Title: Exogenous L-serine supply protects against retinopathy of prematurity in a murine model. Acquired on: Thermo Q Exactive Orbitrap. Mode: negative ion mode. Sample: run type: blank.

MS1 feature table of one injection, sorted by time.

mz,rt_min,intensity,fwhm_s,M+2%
162.0659,18.13,6.7e3,50,-
133.0505,18.15,1.4e4,40,-
118.9919,18.15,9.7e3,25,-
283.0299,18.15,6.9e3,118,-
172.9991,18.15,6.5e3,14,-
111.0186,18.15,5.9e3,33,-
312.8976,18.18,1.2e4,226,-
95.9842,18.18,7.0e3,33,-
316.9264,18.20,5.8e3,73,-
236.9201,18.22,7.0e3,83,-
154.9816,18.25,1.1e4,11,-
78.3849,18.27,6.1e3,12,-
327.1898,18.29,6.4e3,26,-
173.9605,18.29,6.1e3,14,-
84.7058,18.29,5.9e3,13,-
449.1039,18.31,1.2e4,10,-
135.0284,18.34,2.4e4,297,-
196.9349,18.34,9.2e3,29,-
94.9629,18.36,2.6e4,27,-
94.9962,18.38,3.4e4,10,-
119.0389,18.38,1.0e4,59,-
76.9809,18.38,9.2e3,59,-
84.7067,18.38,6.1e3,51,-
168.9473,18.41,1.5e4,233,-
358.8791,18.41,6.1e3,80,-
158.9426,18.47,5.7e3,12,-
94.9959,18.50,3.4e4,12,-
172.9974,18.50,2.1e4,59,-
154.9806,18.50,1.2e4,59,-
147.0283,18.50,1.1e4,73,-
313.1742,18.50,5.9e3,62,-
234.9276,18.52,7.8e3,123,-
232.8945,18.52,7.6e3,138,-
121.0393,18.52,5.8e3,15,-
88.4891,18.59,6.2e3,32,-
134.0456,18.61,8.8e3,18,-
154.9118,18.63,9.1e3,32,-
76.9568,18.63,7.7e3,32,-
175.0233,18.66,9.6e3,212,-
214.9128,18.66,6.1e3,29,-
136.9350,18.73,1.7e4,110,-
362.8210,18.75,9.5e3,15,-
196.0530,18.75,5.8e3,137,-
94.9624,18.77,3.5e4,10,-
118.9921,18.77,9.6e3,22,-
340.8388,18.79,2.0e4,12,-
145.0505,18.79,1.5e4,16,-
196.9347,18.79,8.9e3,32,-
172.9154,18.82,2.6e4,21,-
120.0189,18.86,2.9e4,62,-
293.8899,18.86,2.6e4,223,-
167.9856,18.86,6.9e3,23,-
334.9372,18.89,1.5e4,214,-
260.8785,18.89,5.7e3,10,-
370.8675,18.91,2.1e4,230,-
172.9977,18.91,2.0e4,12,-
136.9350,18.91,1.9e4,29,-
154.9808,18.91,1.2e4,12,-
119.0392,18.91,9.9e3,21,-
76.9809,18.91,8.6e3,14,-
94.9623,19.00,3.5e4,5,-
94.9954,19.02,2.0e4,8,-
134.8634,19.02,9.0e3,102,-
95.9843,19.02,8.3e3,77,-
274.8795,19.12,7.2e3,40,-
197.9924,19.14,2.7e4,279,-
76.9809,19.14,9.2e3,23,-
94.9955,19.16,2.9e4,22,-
94.9622,19.18,3.5e4,7,-
134.0457,19.18,9.2e3,29,-
116.8983,19.18,6.2e3,48,-
172.9151,19.21,2.7e4,22,-
118.9920,19.21,9.8e3,37,-
76.9565,19.21,9.3e3,37,-
149.0453,19.25,6.1e3,8,-
178.9823,19.30,3.5e4,243,-
205.8312,19.30,3.4e4,545,-
147.0283,19.30,9.5e3,21,-
311.9003,19.32,1.8e4,224,-
78.9730,19.32,7.9e3,55,-
283.8001,19.32,5.9e3,44,-
137.0342,19.35,6.6e3,29,-
172.9965,19.37,1.6e4,25,-
226.9492,19.37,1.4e4,215,-
94.9625,19.39,3.5e4,17,-
136.9350,19.39,1.9e4,30,-
84.7044,19.39,6.3e3,21,-
119.0396,19.44,7.7e3,18,-
197.9962,19.46,9.7e3,233,-
175.9529,19.46,8.4e3,124,-
371.8669,19.46,7.0e3,47,-
78.3841,19.46,6.6e3,25,-
294.8945,19.46,5.8e3,39,-
82.9529,19.49,2.3e4,513,-
196.9353,19.49,9.3e3,10,-
149.0453,19.51,7.5e3,18,-
189.0767,19.51,6.7e3,39,-
94.9960,19.53,3.6e4,18,-
154.9806,19.53,1.2e4,83,-
134.0345,19.53,1.2e4,47,-
119.0388,19.53,9.8e3,18,-
202.0721,19.53,8.0e3,8,-
173.9605,19.53,7.4e3,103,-
131.0349,19.56,2.2e4,10,-
163.0611,19.56,2.2e4,10,-
148.0501,19.56,1.6e4,19,-
121.0505,19.56,1.5e4,65,-
120.0553,19.56,1.5e4,45,-
92.0241,19.56,1.3e4,14,-
157.0505,19.56,1.3e4,10,-
90.0085,19.56,1.2e4,7,-
186.0771,19.56,9.4e3,8,-
171.0662,19.56,9.2e3,8,-
187.0608,19.56,6.7e3,18,-
160.0501,19.56,6.7e3,7,-
133.0393,19.56,6.5e3,6,-
95.9842,19.56,6.4e3,17,-
93.0082,19.56,5.9e3,13,-
144.0552,19.56,5.7e3,55,-
134.0457,19.58,8.3e3,21,-
113.0343,19.58,6.2e3,17,-
94.9622,19.60,3.5e4,12,-
121.0281,19.60,1.7e4,283,-
201.1342,19.62,7.3e3,28,-
121.0198,19.62,6.5e3,73,-
260.8784,19.65,7.0e3,35,-
391.9069,19.67,6.0e3,44,-
119.0395,19.69,8.1e3,11,-
162.0658,19.69,7.0e3,36,-
78.3843,19.69,6.7e3,57,-
94.9626,19.72,3.6e4,11,-
154.9816,19.72,1.0e4,16,-
150.9366,19.72,1.0e4,217,-
154.9117,19.72,9.9e3,21,-
76.9812,19.72,7.5e3,16,-
257.9594,19.72,7.3e3,99,-
218.9749,19.74,1.2e4,197,-
172.9160,19.76,2.4e4,10,-
120.0189,19.78,2.9e4,15,-
304.9266,19.78,2.2e4,229,-
172.9984,19.78,2.2e4,15,-
195.9380,19.81,1.3e4,243,-
84.7039,19.81,6.5e3,23,-
94.9955,19.83,2.8e4,11,-
147.0283,19.85,9.3e3,45,-
268.9068,19.85,9.0e3,124,-
270.8794,19.85,8.1e3,82,-
198.9897,19.88,1.9e4,208,-
132.0552,19.92,2.8e4,25,-
145.0505,19.92,2.0e4,48,-
122.0345,19.92,1.8e4,19,-
136.0502,19.92,1.4e4,22,-
130.0396,19.92,1.1e4,21,-
118.0396,19.92,1.1e4,10,-
133.0505,19.92,1.1e4,30,-
147.0662,19.92,1.0e4,5,-
119.0388,19.92,9.9e3,64,-
150.0657,19.92,9.6e3,14,-
76.9808,19.92,9.4e3,79,-
149.0452,19.92,8.4e3,10,-
108.0189,19.92,8.3e3,29,-
175.0611,19.92,7.4e3,15,-
190.0720,19.92,7.0e3,19,-
189.0766,19.92,7.0e3,19,-
160.0501,19.92,5.9e3,7,-
138.0658,19.92,5.8e3,7,-
94.9960,19.94,3.7e4,10,-
172.9971,19.94,2.1e4,19,-
332.8828,19.94,9.1e3,23,-
154.0607,19.94,6.8e3,84,-
354.8646,19.97,7.1e3,33,-
137.0261,19.99,1.9e4,497,-
94.9622,20.01,3.6e4,8,-
250.9051,20.01,1.7e4,218,-
154.9106,20.01,1.3e4,10,-
118.9920,20.01,9.8e3,10,-
76.9564,20.01,9.2e3,10,-
164.0339,20.01,8.5e3,33,-
78.3845,20.01,7.2e3,28,-
94.9956,20.04,2.6e4,7,-
176.9278,20.04,2.0e4,112,-
207.8285,20.04,1.2e4,126,-
235.9197,20.04,6.9e3,37,-
120.0189,20.06,3.2e4,77,-
94.9628,20.08,3.4e4,5,-
172.9980,20.08,2.1e4,5,-
90.0085,20.08,1.3e4,10,-
105.0444,20.08,1.2e4,44,-
190.9292,20.08,7.8e3,159,-
244.9598,20.10,2.7e4,276,-
188.9642,20.10,2.4e4,265,-
254.9054,20.10,1.2e4,232,-
294.8869,20.17,1.9e4,208,-
192.9018,20.17,1.4e4,207,-
132.8664,20.17,1.3e4,288,-
163.1113,20.17,5.8e3,55,-
148.9717,20.20,2.0e4,190,-
101.0230,20.22,5.8e3,84,-
210.9124,20.24,3.1e4,218,-
134.0457,20.27,9.1e3,49,-
184.9929,20.31,1.9e4,276,-
136.9350,20.31,1.8e4,10,-
228.9141,20.31,1.4e4,188,-
114.9003,20.31,1.1e4,152,-
95.9843,20.31,6.3e3,12,-
149.0453,20.33,7.0e3,11,-
172.9277,20.36,1.5e4,224,-
118.9925,20.36,8.1e3,11,-
76.9568,20.36,7.9e3,12,-
167.9818,20.38,3.0e4,280,-
168.9792,20.38,2.0e4,280,-
172.9970,20.40,2.1e4,23,-
176.9278,20.40,1.9e4,77,-
254.8734,20.40,5.6e3,26,-
204.9382,20.43,7.0e3,112,-
175.0610,20.43,6.4e3,14,-
172.9149,20.45,2.8e4,23,-
150.9455,20.45,7.3e3,84,-
78.3846,20.45,6.9e3,29,-
173.9606,20.47,6.4e3,59,-
94.9962,20.49,3.4e4,6,-
172.9984,20.49,2.0e4,6,-
154.9815,20.49,1.0e4,22,-
119.0395,20.49,8.8e3,22,-
76.9812,20.49,8.3e3,29,-
171.0736,20.49,6.9e3,18,-
221.0293,20.52,3.3e4,279,-
94.9628,20.52,3.3e4,12,-
313.9297,20.52,1.6e4,279,-
154.9115,20.52,1.1e4,10,-
116.9281,20.52,9.2e3,19,-
232.8945,20.54,7.1e3,32,-
305.0466,20.54,6.5e3,24,-
134.8647,20.54,6.4e3,48,-
245.9593,20.54,6.1e3,48,-
221.9214,20.54,5.8e3,37,-
398.8230,20.61,1.4e4,11,-
121.0198,20.61,6.3e3,22,-
96.9587,20.63,1.4e4,66,-
78.9656,20.66,3.6e4,396,-
134.0456,20.66,7.2e3,13,-
122.0346,20.68,1.5e4,39,-
133.0505,20.68,1.1e4,37,-
118.0396,20.68,1.0e4,17,-
149.0452,20.68,8.8e3,18,-
81.0445,20.70,1.2e4,111,-
97.0393,20.70,5.7e3,54,-
94.9958,20.73,3.6e4,25,-
84.7046,20.73,6.7e3,61,-
90.0085,20.77,9.9e3,11,-
107.0237,20.77,7.4e3,21,-
238.8874,20.77,6.3e3,30,-
95.9843,20.80,8.6e3,31,-
234.9311,20.82,3.0e4,253,-
156.9535,20.82,2.9e4,264,-
238.8993,20.84,1.1e4,124,-
196.9345,20.87,1.0e4,82,-
256.9011,20.89,8.2e3,159,-
167.9856,20.91,6.1e3,8,-
154.9116,20.98,7.7e3,48,-
149.0452,21.00,6.4e3,8,-
224.9145,21.03,8.9e3,64,-
147.0281,21.03,7.2e3,8,-
180.9900,21.03,6.6e3,44,-
200.9434,21.03,6.4e3,37,-
338.8588,21.05,8.4e3,50,-
84.7048,21.05,6.1e3,28,-
172.9980,21.07,1.6e4,44,-
76.9566,21.07,8.5e3,59,-
175.0611,21.07,6.4e3,17,-
78.3849,21.10,6.0e3,14,-
256.9131,21.14,9.2e3,57,-
94.9956,21.19,3.1e4,14,-
328.8781,21.21,1.1e4,50,-
362.8773,21.21,7.7e3,36,-
344.8638,21.21,6.0e3,50,-
222.9135,21.23,2.5e4,175,-
76.9809,21.23,9.2e3,39,-
154.9808,21.23,8.9e3,48,-
120.0189,21.26,2.6e4,46,-
185.8668,21.26,1.7e4,398,-
322.8849,21.26,1.2e4,57,-
134.0456,21.26,1.1e4,11,-
323.1447,21.26,6.5e3,21,-
274.9237,21.28,8.4e3,51,-
262.9062,21.30,2.0e4,58,-
278.8921,21.30,7.0e3,50,-
206.9485,21.35,6.2e3,44,-
84.7054,21.35,6.2e3,41,-
187.8650,21.37,1.5e4,462,-
149.0453,21.37,5.9e3,24,-
228.9568,21.39,1.0e4,66,-
119.0395,21.39,8.0e3,37,-
154.9815,21.39,7.0e3,22,-
146.9645,21.42,1.0e4,51,-
178.9614,21.42,7.3e3,75,-
262.9181,21.44,6.3e3,55,-
121.0197,21.44,6.1e3,15,-
216.9205,21.46,1.5e4,159,-
140.9767,21.49,1.1e4,47,-
180.9900,21.49,6.1e3,32,-
78.3845,21.49,5.9e3,35,-
166.9559,21.51,1.8e4,61,-
222.9255,21.51,9.3e3,69,-
158.9426,21.51,6.2e3,61,-
268.9232,21.53,3.6e4,41,-
334.8950,21.53,3.6e4,41,-
94.9959,21.53,3.4e4,52,-
258.9021,21.53,5.7e3,39,-
400.8666,21.56,1.6e4,30,-
272.9205,21.56,7.2e3,35,-
197.9962,21.56,6.6e3,18,-
147.0284,21.56,5.6e3,35,-
94.9627,21.58,3.3e4,15,-
300.9029,21.58,1.4e4,55,-
172.9156,21.60,1.7e4,43,-
184.9665,21.60,1.3e4,58,-
118.9923,21.60,9.0e3,62,-
344.8518,21.60,7.3e3,26,-
284.8971,21.60,7.2e3,36,-
350.8689,21.63,2.7e4,47,-
416.8406,21.65,1.5e4,32,-
94.9954,21.67,2.2e4,15,-
145.0505,21.67,1.8e4,10,-
108.0190,21.67,1.0e4,24,-
316.8766,21.67,9.8e3,12,-
278.8801,21.67,8.8e3,18,-
294.8660,21.67,6.6e3,13,-
187.1073,21.69,1.4e4,294,-
432.8144,21.69,1.4e4,8,-
76.9810,21.69,8.1e3,50,-
332.8509,21.69,6.7e3,11,-
360.8376,21.69,6.3e3,12,-
121.0197,21.69,5.7e3,37,-
254.8734,21.72,1.5e4,10,-
238.8875,21.72,8.4e3,12,-
266.8791,21.72,6.7e3,7,-
94.9623,21.74,3.1e4,15,-
310.8398,21.74,6.6e3,10,-
374.7719,21.79,1.3e4,8,-
270.8474,21.79,1.1e4,10,-
254.8615,21.79,6.3e3,11,-
392.7853,21.79,6.3e3,7,-
292.8264,21.81,2.1e4,10,-
414.7645,21.81,1.8e4,10,-
320.8421,21.81,1.5e4,51,-
336.8161,21.81,1.5e4,8,-
360.7963,21.81,1.2e4,13,-
496.7102,21.81,9.3e3,8,-
294.8244,21.81,7.5e3,7,-
398.7905,21.83,2.5e4,15,-
480.7362,21.83,1.7e4,11,-
482.7339,21.83,6.7e3,10,-
344.8223,21.86,1.7e4,62,-
97.9825,21.88,2.2e4,42,-
117.9534,21.88,8.8e3,20,-
586.7003,21.88,8.5e3,8,-
141.9722,21.88,7.6e3,35,-
400.7886,21.88,7.3e3,14,-
174.9820,21.88,7.1e3,61,-
466.7601,21.88,6.6e3,13,-
520.7284,21.88,5.7e3,14,-
130.9737,21.90,1.6e4,13,-
504.7548,21.93,1.2e4,13,-
570.7269,21.93,1.1e4,39,-
450.7864,21.93,1.0e4,36,-
138.9690,21.93,6.8e3,25,-
610.7187,21.93,6.5e3,37,-
798.6295,21.95,9.8e3,4,-
183.9639,21.95,8.5e3,35,-
260.9045,21.95,8.0e3,33,-
135.0298,21.95,5.7e3,93,-
156.9121,21.97,8.4e3,35,-
488.7810,22.00,1.7e4,30,-
156.9415,22.00,1.6e4,25,-
130.9738,22.00,1.4e4,35,-
82.9733,22.00,7.9e3,7,-
304.8682,22.02,3.2e4,22,-
134.9716,22.02,2.7e4,23,-
131.0348,22.02,2.5e4,7,-
272.9205,22.02,2.0e4,14,-
456.8330,22.02,1.9e4,15,-
368.8406,22.02,1.3e4,21,-
363.8583,22.02,1.2e4,17,-
118.0396,22.02,1.2e4,15,-
300.8708,22.02,1.1e4,17,-
159.0661,22.02,1.1e4,8,-
196.9046,22.02,1.0e4,19,-
594.7452,22.02,9.2e3,25,-
196.9639,22.02,8.9e3,26,-
578.7712,22.02,8.3e3,17,-
532.7704,22.02,8.0e3,39,-
172.0614,22.02,7.5e3,8,-
888.6182,22.02,7.3e3,17,-
485.7963,22.02,7.1e3,14,-
202.0720,22.02,6.9e3,26,-
440.8589,22.02,6.0e3,11,-
705.7109,22.02,6.0e3,7,-
477.8094,22.02,5.8e3,12,-
284.8970,22.05,3.7e4,14,-
